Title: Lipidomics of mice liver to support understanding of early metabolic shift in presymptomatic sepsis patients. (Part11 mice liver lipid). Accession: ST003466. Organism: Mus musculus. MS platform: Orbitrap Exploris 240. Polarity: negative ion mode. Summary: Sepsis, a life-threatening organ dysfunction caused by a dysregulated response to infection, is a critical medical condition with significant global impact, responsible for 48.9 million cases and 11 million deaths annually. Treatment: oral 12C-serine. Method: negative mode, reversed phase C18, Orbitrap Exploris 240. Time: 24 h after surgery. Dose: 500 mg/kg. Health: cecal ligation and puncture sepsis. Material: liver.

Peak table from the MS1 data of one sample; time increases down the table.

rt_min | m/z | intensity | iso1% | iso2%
12.13 | 806.592 | 2.0e5 | - | -
12.17 | 239.949 | 1.8e5 | - | -
12.17 | 225.897 | 1.7e5 | - | -
12.17 | 352.853 | 1.3e5 | - | -
12.17 | 200.859 | 1.3e5 | - | -
12.17 | 420.841 | 6.5e4 | - | -
12.17 | 241.946 | 6.3e4 | - | -
12.17 | 205.988 | 6.0e4 | - | -
12.28 | 638.834 | 1.1e5 | - | -
12.28 | 654.808 | 5.0e4 | - | -
12.30 | 235.926 | 2.7e5 | - | -
12.30 | 352.854 | 1.5e5 | - | -
12.30 | 239.949 | 1.5e5 | - | -
12.30 | 200.859 | 1.2e5 | - | -
12.30 | 242.898 | 8.5e4 | - | -
12.30 | 313.968 | 7.3e4 | - | -
12.30 | 225.799 | 6.3e4 | - | -
12.37 | 321.904 | 9.7e4 | - | -
12.38 | 726.325 | 1.0e5 | 58 | -
12.39 | 446.846 | 5.8e4 | - | -
12.40 | 305.917 | 5.4e4 | - | -
12.41 | 514.833 | 5.1e4 | - | -
12.42 | 728.322 | 1.1e5 | - | -
12.44 | 726.544 | 7.9e4 | 67 | -
12.45 | 727.458 | 7.7e4 | - | -
12.46 | 923.646 | 1.1e5 | 51 | -
12.47 | 274.960 | 6.2e4 | - | -
12.47 | 823.582 | 5.1e4 | - | -
12.47 | 916.569 | 4.9e4 | - | -
12.48 | 962.564 | 1.6e5 | - | -
12.48 | 968.580 | 1.3e5 | 50 | 14
12.49 | 1098.540 | 7.5e4 | 60 | -
12.50 | 278.908 | 6.3e4 | - | -
12.50 | 890.565 | 6.1e4 | - | -
12.50 | 777.473 | 5.9e4 | 56 | -
12.51 | 963.567 | 1.0e5 | 36 | -
12.51 | 776.340 | 7.2e4 | - | -
12.51 | 824.579 | 5.6e4 | - | -
12.51 | 201.071 | 5.4e4 | - | -
12.52 | 829.643 | 1.9e5 | - | -
